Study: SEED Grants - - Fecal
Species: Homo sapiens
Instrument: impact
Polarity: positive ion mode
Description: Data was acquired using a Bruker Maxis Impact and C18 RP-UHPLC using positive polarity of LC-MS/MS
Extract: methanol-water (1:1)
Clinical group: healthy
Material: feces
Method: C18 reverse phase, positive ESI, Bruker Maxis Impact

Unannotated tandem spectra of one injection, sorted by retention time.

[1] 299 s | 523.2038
117.0676 (172), 118.0728 (25), 119.0858 (26), 121.0623 (25), 123.0383 (32), 131.0816 (50), 135.0786 (34), 143.0826 (124), 155.0809 (31), 157.0997 (34), 159.1137 (72), 180.1003 (35), 183.1140 (52), 201.1237 (179), 202.1277 (34), 219.1344 (27), 223.1053 (58), 245.1343 (26), 261.1041 (89), 261.1424 (30), 263.2074 (113), 283.1275 (106), 285.0973 (45), 343.1455 (98), 344.1475 (41), 355.2491 (39), 403.1643 (286), 404.1694 (80), 463.1841 (772), 464.1874 (185), 507.3408 (31), 520.3127 (182), 520.4459 (29), 521.2958 (276), 521.3259 (259), 523.2042 (999)

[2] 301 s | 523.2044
105.0667 (38), 117.0677 (184), 118.0726 (44), 121.0615 (38), 129.0670 (43), 131.0832 (65), 133.0985 (35), 143.0819 (116), 155.0822 (40), 157.0961 (53), 159.1146 (42), 180.0980 (57), 183.1142 (56), 201.1243 (229), 223.1048 (62), 227.1234 (38), 261.1051 (169), 261.1415 (41), 262.1073 (88), 267.1512 (83), 283.1257 (122), 284.1306 (36), 343.1463 (148), 344.1498 (46), 403.1630 (312), 404.1678 (99), 463.1039 (35), 463.1850 (859), 464.1898 (233), 465.1820 (35), 503.2941 (36), 520.2868 (186), 520.3168 (186), 521.2936 (357), 521.3301 (339), 523.2034 (999)

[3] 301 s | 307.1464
71.0101 (49), 93.0681 (66), 95.0827 (61), 97.0633 (47), 105.0305 (99), 116.0130 (57), 121.0997 (58), 123.0413 (49), 123.0804 (65), 134.0938 (66), 138.0873 (64), 149.0935 (999), 150.0956 (62), 159.1139 (50), 166.9527 (137), 177.0880 (47), 180.1000 (106), 185.0517 (50), 191.0516 (52), 191.1472 (52), 197.0107 (62), 199.0560 (75), 203.0544 (64), 215.0177 (88), 217.0726 (113), 227.0558 (47), 229.0237 (70), 231.0505 (89), 235.0795 (120), 245.0642 (69), 247.1236 (77), 263.0741 (76), 291.2349 (86), 305.1673 (287), 305.2208 (52), 307.1453 (419)

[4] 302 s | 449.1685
95.0832 (12), 97.0986 (17), 121.0990 (18), 123.1131 (12), 125.0925 (28), 133.0627 (14), 139.1087 (32), 142.1569 (20), 149.0928 (15), 189.1072 (17), 191.1009 (13), 193.1160 (25), 203.1231 (22), 209.0756 (16), 227.1245 (31), 233.0731 (33), 241.1390 (40), 245.1329 (38), 247.0805 (14), 257.0952 (12), 259.1497 (30), 261.1049 (34), 291.1530 (25), 309.2516 (14), 333.0880 (213), 333.1984 (19), 334.0902 (41), 335.1810 (13), 351.2077 (25), 387.2016 (13), 431.2310 (12), 433.2476 (15), 446.2507 (16), 447.2265 (124), 447.2703 (104), 449.1688 (999)

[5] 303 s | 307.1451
81.0663 (40), 95.0472 (39), 95.0834 (43), 105.0313 (73), 105.0684 (42), 107.0448 (47), 107.0841 (69), 121.0978 (88), 123.0800 (64), 134.0937 (78), 145.0978 (48), 149.0586 (38), 149.0934 (999), 150.0964 (164), 159.0310 (41), 168.1377 (46), 173.0441 (38), 180.1008 (55), 197.0084 (68), 215.0196 (68), 217.0744 (94), 220.2036 (65), 231.0486 (52), 235.0804 (96), 244.1637 (184), 245.0625 (38), 245.1457 (41), 247.0797 (47), 247.1255 (39), 260.1964 (122), 288.1867 (40), 290.2077 (43), 291.2368 (54), 305.1385 (65), 305.1646 (165), 307.1476 (294)

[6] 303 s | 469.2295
109.1004 (27), 123.0392 (34), 123.0770 (31), 125.0913 (35), 133.0633 (40), 135.0770 (28), 145.0977 (30), 147.1147 (30), 161.0963 (25), 162.0845 (30), 163.0719 (28), 180.0998 (71), 193.1201 (26), 211.0892 (72), 224.0871 (150), 225.1055 (67), 227.1185 (27), 233.0731 (241), 234.0759 (39), 250.1091 (40), 257.0687 (28), 259.0858 (28), 261.1053 (999), 262.1094 (95), 263.1178 (25), 267.1169 (35), 281.1311 (58), 301.1529 (25), 351.1728 (25), 367.1684 (36), 466.2367 (97), 466.2756 (37), 466.3254 (27), 467.2169 (179), 467.2541 (197), 469.2293 (585)

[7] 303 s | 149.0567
77.0366 (247), 95.0474 (384), 105.0333 (999), 139.0250 (55), 149.0569 (154)

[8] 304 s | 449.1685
95.0824 (13), 105.0676 (13), 109.0991 (13), 121.0972 (17), 125.0935 (18), 133.0619 (63), 139.1104 (25), 142.1561 (30), 145.0983 (14), 149.0563 (13), 163.0745 (14), 171.0987 (14), 191.0970 (13), 193.1158 (16), 203.1239 (21), 227.1243 (24), 229.0641 (75), 233.0740 (26), 241.1397 (31), 245.1327 (19), 249.1402 (16), 259.1484 (19), 261.1041 (13), 271.2004 (15), 291.1531 (18), 309.2484 (13), 333.0877 (224), 334.0905 (43), 351.2083 (24), 429.2372 (16), 429.2910 (14), 446.2167 (19), 446.3002 (15), 447.2287 (115), 447.2717 (93), 449.1684 (999)

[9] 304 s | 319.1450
94.0646 (18), 95.0842 (23), 105.0314 (39), 107.0468 (26), 109.0615 (21), 125.0939 (19), 130.9964 (16), 132.0781 (16), 143.0511 (16), 145.0630 (18), 149.0561 (45), 167.0320 (16), 178.9993 (29), 181.0670 (17), 183.0721 (18), 197.0104 (45), 197.1105 (248), 200.0975 (17), 213.0318 (19), 215.0167 (65), 215.0551 (19), 217.0684 (16), 219.0517 (16), 219.1089 (16), 229.0666 (18), 231.0596 (17), 233.0652 (16), 245.0684 (31), 247.0769 (31), 249.0545 (20), 261.1036 (16), 302.2430 (17), 305.2543 (17), 317.1688 (58), 317.2168 (49), 319.1458 (999)

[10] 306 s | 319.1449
91.0533 (31), 93.0678 (27), 95.0483 (22), 98.9723 (21), 105.0312 (50), 105.0645 (22), 123.0789 (22), 131.0827 (21), 135.0814 (24), 135.1147 (33), 143.0814 (23), 149.0570 (62), 150.0636 (49), 159.1173 (24), 163.0687 (24), 178.9996 (26), 197.0079 (55), 197.1104 (191), 203.0534 (24), 209.0677 (23), 215.0176 (78), 217.0664 (26), 220.1317 (25), 221.1981 (21), 229.0734 (30), 231.0495 (25), 245.0674 (27), 247.0781 (23), 249.0755 (22), 273.0920 (20), 277.1036 (22), 304.1913 (21), 305.2532 (153), 317.1567 (45), 317.2191 (42), 319.1451 (999)

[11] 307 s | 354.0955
81.0669 (104), 105.0331 (156), 107.0850 (121), 119.0851 (94), 121.0264 (76), 131.0795 (79), 132.0796 (72), 139.0731 (77), 147.0780 (102), 149.0977 (83), 163.0695 (84), 175.0721 (101), 177.0066 (76), 197.0069 (254), 211.1115 (76), 215.0183 (562), 217.0704 (109), 229.0729 (106), 231.0473 (94), 231.0848 (83), 247.0804 (142), 252.0963 (90), 259.0818 (106), 263.0748 (106), 267.0838 (102), 285.0578 (99), 335.1811 (193), 335.2633 (212), 336.2672 (87), 349.2165 (81), 351.1745 (90), 351.2122 (202), 351.2948 (79), 352.1769 (130), 352.2102 (336), 354.0956 (999)

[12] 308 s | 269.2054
81.0684 (48), 93.0688 (155), 95.0830 (98), 97.0623 (61), 97.0995 (51), 105.0316 (105), 105.0676 (50), 107.0460 (51), 107.0830 (83), 119.0828 (70), 133.0985 (71), 135.1148 (132), 145.0994 (75), 147.1174 (52), 149.0607 (106), 149.0934 (52), 178.9973 (49), 197.0074 (126), 201.0785 (80), 203.0777 (48), 207.0490 (66), 215.0175 (211), 219.0861 (125), 227.0553 (72), 229.0686 (52), 235.0821 (56), 237.0964 (286), 246.1239 (65), 247.0839 (77), 248.1161 (57), 249.1409 (338), 250.1464 (63), 254.0616 (58), 257.0672 (48), 267.0817 (61), 267.1514 (999)

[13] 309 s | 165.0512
77.0379 (122), 84.9562 (384), 95.0467 (362), 100.9894 (94), 102.9690 (63), 105.0345 (687), 106.0312 (52), 111.0447 (52), 121.0260 (999), 126.0051 (66), 163.0216 (68), 165.0528 (110)

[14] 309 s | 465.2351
81.0685 (31), 105.0318 (75), 105.0664 (29), 125.0952 (28), 128.1399 (42), 129.0493 (51), 135.1149 (43), 143.0807 (32), 145.0969 (43), 147.1144 (30), 149.0209 (69), 149.0570 (273), 155.0837 (33), 163.0733 (36), 180.0989 (266), 181.1002 (38), 191.1013 (30), 197.0094 (34), 233.0739 (119), 249.1044 (90), 261.1036 (75), 262.1084 (38), 277.0649 (61), 294.2016 (38), 305.1291 (46), 307.1430 (28), 347.1022 (38), 367.1728 (40), 381.0862 (87), 403.1670 (101), 405.2143 (32), 447.2254 (29), 462.2909 (51), 463.2209 (281), 463.2559 (390), 465.2374 (999)

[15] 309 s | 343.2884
93.0660 (10), 95.0837 (23), 105.0312 (121), 106.0348 (14), 107.0826 (19), 109.0995 (18), 123.0775 (13), 125.0939 (16), 133.0983 (12), 149.0560 (15), 163.0719 (104), 183.1709 (66), 184.1736 (13), 197.0060 (17), 215.0199 (14), 217.0692 (10), 219.0776 (11), 237.0961 (13), 240.2278 (999), 241.2319 (123), 242.2327 (19), 245.0658 (38), 247.0804 (13), 341.2110 (13)

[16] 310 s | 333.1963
81.0676 (29), 95.0822 (46), 97.0609 (54), 105.0311 (318), 105.0673 (37), 106.0345 (42), 107.0826 (56), 121.0239 (131), 121.0992 (71), 135.1131 (37), 137.1297 (29), 145.0996 (28), 149.0568 (999), 150.0597 (131), 165.0509 (319), 165.0915 (37), 176.0637 (30), 178.9983 (28), 188.1087 (29), 189.0412 (35), 195.0923 (70), 197.0083 (50), 215.0199 (84), 217.0719 (31), 229.0681 (46), 231.0538 (37), 231.0787 (31), 233.0603 (32), 245.0629 (40), 247.0790 (81), 265.0981 (35), 273.0949 (40), 285.0630 (39), 317.2489 (56), 331.1858 (104), 333.1967 (557)

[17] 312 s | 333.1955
81.0670 (23), 91.0531 (24), 93.0661 (31), 95.0831 (38), 105.0313 (394), 105.0682 (27), 109.0667 (27), 109.1001 (37), 111.0775 (25), 119.0818 (27), 121.0250 (359), 122.0283 (33), 125.0940 (36), 133.1006 (36), 139.1073 (25), 147.0790 (22), 147.1129 (36), 149.0570 (999), 150.0587 (106), 161.1289 (23), 165.0511 (539), 166.0553 (61), 189.0398 (26), 195.0959 (68), 199.0601 (21), 215.0206 (59), 223.0863 (19), 227.0546 (20), 229.0648 (24), 245.0664 (38), 259.0732 (19), 263.0741 (27), 317.1990 (32), 331.1455 (59), 331.1881 (40), 333.1972 (233)

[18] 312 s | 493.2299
107.0835 (28), 121.0982 (30), 123.0416 (24), 123.0782 (24), 125.0920 (29), 135.0824 (26), 149.0936 (25), 163.1100 (38), 171.0982 (30), 180.0988 (40), 189.1095 (35), 191.1004 (27), 202.0799 (23), 211.0870 (27), 227.1237 (51), 233.0739 (49), 245.0661 (42), 245.1333 (79), 249.1041 (409), 249.1411 (36), 250.1071 (81), 261.1043 (59), 267.1136 (61), 301.0936 (36), 305.1273 (187), 306.1302 (52), 335.1732 (36), 431.2681 (29), 447.2275 (29), 465.2445 (32), 473.2409 (26), 490.2741 (73), 490.3138 (67), 491.2494 (365), 491.2861 (242), 493.2302 (999)

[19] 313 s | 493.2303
105.0319 (30), 107.0806 (28), 121.0971 (26), 125.0952 (40), 133.0976 (30), 135.0754 (32), 149.0912 (28), 151.1084 (29), 161.0938 (35), 163.1082 (27), 165.0887 (40), 171.0983 (30), 180.0993 (50), 189.1128 (36), 227.1239 (31), 233.0717 (63), 243.1496 (28), 245.1332 (33), 249.1044 (330), 250.1075 (48), 261.1037 (94), 263.0698 (35), 267.1144 (38), 301.0871 (29), 305.1286 (153), 306.1370 (33), 309.1624 (27), 465.2393 (27), 473.2408 (32), 490.2793 (71), 490.3228 (56), 491.1745 (26), 491.2494 (300), 491.2830 (292), 491.3332 (64), 493.2302 (999)

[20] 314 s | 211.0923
77.0377 (45), 91.0505 (17), 95.0461 (126), 105.0063 (24), 105.0313 (999), 105.0626 (19), 106.0337 (46), 139.0110 (16), 147.0305 (19), 149.0560 (407), 150.0589 (26), 152.0592 (20), 155.0340 (25), 161.0092 (19), 177.0651 (19), 183.0307 (17), 187.0591 (26), 189.0417 (22), 193.0309 (24)

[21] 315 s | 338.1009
81.0679 (103), 105.0321 (127), 107.0830 (93), 109.0978 (96), 119.0850 (89), 149.0603 (115), 165.0853 (83), 166.1218 (83), 168.1388 (80), 178.9978 (106), 181.0526 (76), 193.0772 (94), 197.0086 (124), 207.1792 (90), 209.0702 (93), 211.0592 (70), 215.0173 (373), 217.0639 (75), 229.0708 (87), 231.0860 (72), 243.0850 (68), 245.0656 (170), 247.0839 (75), 253.1052 (103), 263.0767 (73), 276.1860 (79), 285.0606 (95), 318.2018 (68), 319.2690 (710), 320.2713 (198), 335.1774 (337), 335.2092 (168), 336.1797 (999), 336.2143 (301), 336.2791 (73), 338.0992 (305)

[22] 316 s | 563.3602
125.0914 (8), 157.0840 (6), 171.1003 (5), 180.0990 (10), 189.1088 (11), 213.1053 (10), 227.1224 (24), 233.0750 (11), 245.1368 (6), 251.1210 (8), 261.1041 (37), 267.1506 (10), 277.1741 (6), 323.1788 (35), 335.1766 (7), 337.0974 (16), 351.1752 (6), 351.2042 (6), 353.0898 (22), 353.1867 (7), 354.1019 (6), 363.2074 (6), 367.1700 (5), 369.1846 (6), 373.1769 (8), 397.2151 (9), 415.2259 (7), 447.2641 (15), 475.2577 (5), 543.3110 (5), 560.3110 (13), 561.3278 (113), 563.3630 (999)

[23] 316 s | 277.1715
81.0670 (23), 93.0683 (33), 95.0807 (27), 105.0337 (20), 105.0678 (22), 106.0808 (20), 107.0827 (19), 119.0859 (22), 121.0953 (19), 132.0878 (16), 133.0994 (23), 135.0771 (18), 135.1122 (24), 147.1112 (16), 149.0945 (19), 149.1297 (28), 159.0315 (17), 159.1137 (21), 163.0232 (27), 181.0371 (17), 189.0401 (35), 191.0544 (18), 197.0069 (25), 197.0400 (17), 199.0404 (25), 203.0567 (29), 210.1807 (19), 215.0153 (31), 217.0696 (33), 224.1185 (19), 234.9480 (101), 245.0641 (21), 252.9568 (52), 275.1596 (24), 275.2714 (53), 277.1718 (999)

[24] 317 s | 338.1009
91.0517 (138), 105.0314 (217), 109.0985 (162), 117.0621 (139), 134.0959 (111), 160.9882 (156), 164.1025 (135), 166.1196 (227), 180.0975 (953), 180.1368 (165), 181.1028 (145), 199.0595 (124), 206.0432 (110), 209.0705 (144), 215.0199 (300), 222.0392 (190), 223.0414 (116), 224.0582 (194), 224.2008 (139), 227.0535 (186), 229.0690 (111), 242.0665 (179), 245.0673 (151), 249.2297 (116), 250.0404 (152), 258.0601 (157), 275.2468 (143), 276.1862 (133), 291.2735 (113), 293.2529 (128), 319.2676 (999), 335.1778 (278), 335.2110 (115), 336.1752 (586), 336.2155 (291), 338.0995 (525)

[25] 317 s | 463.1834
95.0830 (8), 107.0810 (15), 123.0763 (11), 125.0913 (13), 133.0614 (7), 137.0910 (8), 145.0978 (10), 149.0929 (7), 159.1141 (8), 170.1139 (10), 180.1019 (8), 207.0954 (7), 227.1264 (11), 233.0745 (51), 243.0779 (8), 245.0662 (12), 251.1193 (10), 254.1404 (10), 255.1518 (13), 261.1029 (33), 263.0735 (14), 271.1124 (9), 277.1433 (11), 277.1716 (7), 317.1675 (11), 341.1516 (11), 347.1022 (111), 348.1068 (29), 403.1651 (12), 415.1351 (7), 460.2316 (17), 460.2906 (13), 461.1673 (19), 461.2438 (88), 461.2743 (68), 463.1838 (999)

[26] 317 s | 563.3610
97.0984 (8), 107.0840 (6), 125.0593 (5), 125.0936 (10), 165.0870 (13), 171.0974 (8), 180.0956 (9), 189.1087 (11), 227.1225 (33), 245.1317 (5), 251.1203 (9), 261.1044 (36), 262.1072 (7), 263.0760 (7), 263.1151 (5), 267.1494 (10), 291.1644 (5), 322.1705 (5), 323.1746 (46), 325.1595 (6), 335.1712 (6), 337.0976 (11), 351.1726 (8), 353.1844 (5), 373.1770 (10), 397.2150 (6), 415.2241 (12), 419.2294 (6), 445.2471 (6), 447.2583 (9), 505.3054 (6), 521.2972 (5), 560.3141 (17), 561.3286 (132), 563.3625 (999)

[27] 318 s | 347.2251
105.0316 (58), 123.0511 (68), 134.0917 (71), 146.0576 (378), 146.0921 (71), 147.0529 (211), 149.0944 (52), 160.1071 (81), 161.0679 (117), 162.0510 (111), 170.0570 (68), 172.0379 (103), 175.0821 (72), 180.0977 (138), 184.0714 (119), 185.0755 (99), 187.0846 (74), 192.0629 (49), 201.0624 (64), 206.0646 (195), 207.0706 (144), 209.0642 (53), 215.0205 (49), 216.0608 (111), 219.0732 (312), 221.0862 (58), 224.0563 (62), 245.0656 (60), 284.1943 (468), 285.1904 (999), 286.1941 (150), 287.2018 (52), 302.2047 (47), 328.2618 (75), 345.1609 (98), 345.2077 (476)

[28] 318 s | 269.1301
81.0687 (50), 91.0548 (46), 97.0622 (44), 98.9771 (38), 105.0333 (70), 105.0675 (48), 107.0840 (37), 109.0984 (37), 110.9724 (42), 117.0680 (50), 121.0976 (50), 128.9845 (56), 146.9926 (87), 149.0501 (46), 149.0952 (46), 151.1096 (60), 157.0176 (47), 157.0909 (33), 164.9994 (42), 165.0844 (38), 167.0648 (39), 167.1007 (41), 178.9963 (37), 189.0392 (47), 197.0075 (55), 213.0421 (34), 215.0201 (108), 217.0664 (41), 227.0526 (46), 229.0688 (55), 245.0654 (41), 247.0765 (46), 249.1418 (298), 250.1380 (46), 267.1511 (999), 269.1292 (83)

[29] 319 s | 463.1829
107.0815 (6), 119.0813 (10), 133.0977 (6), 135.1150 (6), 145.1009 (8), 149.0543 (9), 151.0727 (7), 151.1065 (5), 180.0983 (14), 223.0930 (6), 227.1222 (7), 233.0739 (51), 234.0777 (9), 243.0731 (10), 245.0653 (6), 245.1344 (6), 249.1079 (9), 251.1179 (5), 261.1043 (23), 263.0805 (6), 271.1090 (9), 301.1287 (6), 317.1647 (6), 341.1474 (5), 345.1740 (6), 347.1030 (173), 348.1046 (34), 349.1077 (6), 443.2537 (6), 446.3120 (6), 460.2291 (8), 460.2720 (16), 461.2384 (58), 461.2782 (52), 461.3298 (20), 463.1830 (999)

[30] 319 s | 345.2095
105.0310 (330), 123.0531 (78), 146.0571 (332), 147.0526 (297), 161.0682 (132), 162.0506 (98), 163.0717 (389), 170.0574 (94), 172.0366 (105), 180.0981 (92), 184.0711 (150), 185.0755 (64), 187.0436 (40), 187.0840 (99), 189.0387 (39), 198.0540 (42), 198.0848 (39), 199.0849 (56), 201.0645 (49), 201.0990 (52), 205.0574 (88), 206.0631 (179), 207.0721 (74), 215.0765 (73), 216.0642 (91), 217.0633 (42), 219.0719 (203), 282.1801 (45), 283.2100 (55), 284.1953 (495), 285.1914 (999), 286.1941 (135), 299.2050 (54), 310.1699 (39), 327.2011 (66), 345.2079 (510)

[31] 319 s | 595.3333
124.0726 (31), 126.0885 (16), 180.0981 (999), 181.1009 (116), 261.1016 (12), 303.1635 (286), 304.1672 (71), 305.1768 (38), 337.0960 (21), 345.1707 (30), 470.2543 (62), 471.2570 (21), 592.3494 (49), 593.3219 (45), 593.3448 (43), 595.3258 (48)

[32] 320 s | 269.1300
91.0521 (44), 93.0672 (48), 97.0610 (60), 105.0315 (88), 105.0669 (122), 107.0835 (71), 109.0985 (86), 110.9719 (72), 117.0670 (62), 119.0828 (41), 121.0967 (90), 127.1103 (41), 130.0611 (40), 131.0805 (40), 133.0981 (58), 142.9978 (56), 146.9926 (47), 147.0396 (49), 147.1153 (56), 149.0564 (88), 150.0589 (44), 151.1098 (56), 165.0057 (69), 171.0323 (54), 173.0927 (45), 185.0465 (41), 189.0375 (40), 197.0082 (99), 203.0542 (40), 215.0160 (93), 245.0696 (83), 249.1397 (374), 250.1449 (65), 267.1147 (91), 267.1508 (999), 269.1292 (126)

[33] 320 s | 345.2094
105.0316 (263), 105.0683 (39), 118.0618 (38), 123.0515 (65), 146.0565 (389), 147.0536 (209), 160.0617 (75), 161.0661 (107), 162.0519 (95), 163.0722 (224), 164.0740 (38), 170.0563 (87), 172.0353 (78), 173.0665 (58), 180.0968 (126), 184.0723 (189), 185.0693 (78), 187.0826 (114), 198.0871 (45), 199.0848 (45), 200.0922 (38), 201.0625 (63), 201.0983 (60), 205.0551 (70), 206.0641 (170), 207.0668 (45), 215.0777 (47), 216.0609 (102), 219.0720 (199), 242.0675 (46), 284.1938 (441), 285.1909 (999), 286.1916 (175), 327.1980 (40), 328.1856 (42), 345.2083 (518)

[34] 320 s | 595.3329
124.0724 (11), 126.0886 (16), 180.0982 (999), 181.1012 (102), 303.1638 (116), 304.1669 (23), 305.1792 (81), 306.1821 (11), 470.2541 (25), 593.3163 (18), 595.3277 (16)

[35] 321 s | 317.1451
81.0654 (18), 83.0832 (20), 95.0833 (19), 105.0310 (365), 106.0332 (15), 120.0768 (35), 121.0879 (29), 134.0934 (28), 135.0775 (16), 136.1073 (15), 138.0882 (51), 147.0763 (17), 149.0566 (999), 150.0592 (89), 170.0454 (17), 176.9936 (20), 180.0980 (504), 181.1010 (59), 191.1365 (19), 196.0619 (22), 197.0126 (18), 206.0442 (59), 214.0703 (23), 222.0375 (35), 224.0545 (176), 225.0593 (20), 226.0619 (16), 228.0486 (15), 229.0715 (22), 233.0711 (17), 240.0488 (58), 242.0643 (189), 243.0698 (35), 245.0621 (23), 258.0596 (23), 315.1510 (20)

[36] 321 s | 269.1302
81.0680 (97), 84.9596 (43), 91.0539 (36), 93.0687 (44), 95.0830 (33), 105.0324 (101), 110.9733 (54), 121.0960 (50), 123.0702 (33), 124.9870 (38), 126.9671 (42), 128.9828 (51), 131.0826 (45), 133.0993 (47), 145.0991 (65), 146.9923 (82), 149.0542 (75), 155.0328 (50), 159.1100 (36), 163.1100 (50), 167.0630 (49), 171.0280 (41), 183.0292 (35), 189.1625 (36), 201.0382 (54), 215.0173 (66), 219.0487 (75), 227.0601 (43), 229.0748 (34), 237.0596 (62), 247.0794 (44), 249.1416 (264), 250.1412 (37), 265.0727 (34), 267.1505 (999), 269.1311 (158)

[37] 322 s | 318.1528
81.0658 (17), 95.0821 (26), 105.0311 (58), 106.0358 (27), 120.0778 (79), 121.0849 (52), 126.0894 (31), 134.0926 (22), 137.0567 (80), 138.0885 (71), 139.0903 (19), 149.0553 (116), 150.0610 (111), 158.9869 (23), 162.0575 (23), 162.0840 (20), 170.0447 (27), 176.9926 (60), 180.0983 (999), 181.1013 (110), 189.0405 (20), 198.0801 (24), 206.0457 (152), 215.0185 (21), 222.0376 (62), 224.0547 (346), 225.0612 (29), 229.1021 (17), 240.0484 (48), 242.0649 (460), 243.0670 (47), 247.0798 (27), 258.0575 (18), 263.0692 (17), 267.0479 (21), 316.1772 (19)

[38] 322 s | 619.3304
148.0695 (132), 180.0981 (201), 181.1011 (25), 202.0796 (561), 203.0834 (59), 227.1219 (24), 283.1728 (18), 292.0825 (61), 294.0783 (18), 313.1444 (28), 315.1609 (999), 316.1644 (200), 317.1666 (20), 325.1448 (21), 327.1611 (347), 328.1639 (75), 331.9465 (21), 337.0998 (26), 349.1332 (23), 367.1459 (49), 389.2128 (35), 393.9608 (31), 410.1221 (18), 413.9655 (16), 438.1539 (37), 455.9772 (20), 456.1245 (23), 456.2066 (19), 475.9793 (29), 477.9738 (49), 510.2148 (23), 539.9929 (123), 558.0034 (53), 617.3234 (45), 617.3481 (47), 619.3314 (339)

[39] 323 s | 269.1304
81.0680 (114), 93.0682 (78), 105.0315 (141), 105.0662 (59), 108.9576 (52), 110.9736 (95), 111.0791 (59), 128.9833 (108), 131.0352 (50), 131.0824 (55), 139.0740 (47), 144.9781 (80), 146.9949 (100), 149.0048 (39), 149.0545 (148), 149.0921 (59), 159.1140 (44), 163.0676 (40), 165.0041 (58), 167.0553 (90), 189.0406 (48), 197.0051 (51), 201.0363 (67), 208.9890 (39), 215.0164 (67), 217.0714 (70), 219.0506 (154), 220.0497 (40), 221.0618 (44), 229.0725 (39), 237.0594 (148), 249.1409 (222), 250.1499 (49), 267.1143 (80), 267.1509 (999), 269.1290 (385)

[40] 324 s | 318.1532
83.0844 (29), 93.0675 (22), 105.0311 (125), 106.0340 (29), 119.0817 (27), 120.0784 (37), 121.0860 (72), 126.0895 (28), 136.1089 (28), 137.0558 (49), 138.0880 (104), 149.0563 (230), 150.0599 (137), 152.0362 (28), 170.0457 (22), 176.9934 (58), 178.0489 (21), 180.0979 (999), 181.1009 (121), 188.0554 (25), 189.0367 (20), 196.0587 (23), 197.0081 (38), 198.0781 (34), 206.0439 (231), 207.0488 (31), 215.0518 (20), 218.0699 (20), 219.0491 (28), 222.0408 (29), 224.0535 (408), 225.0598 (37), 240.0476 (41), 242.0640 (576), 243.0697 (43), 258.0611 (41)
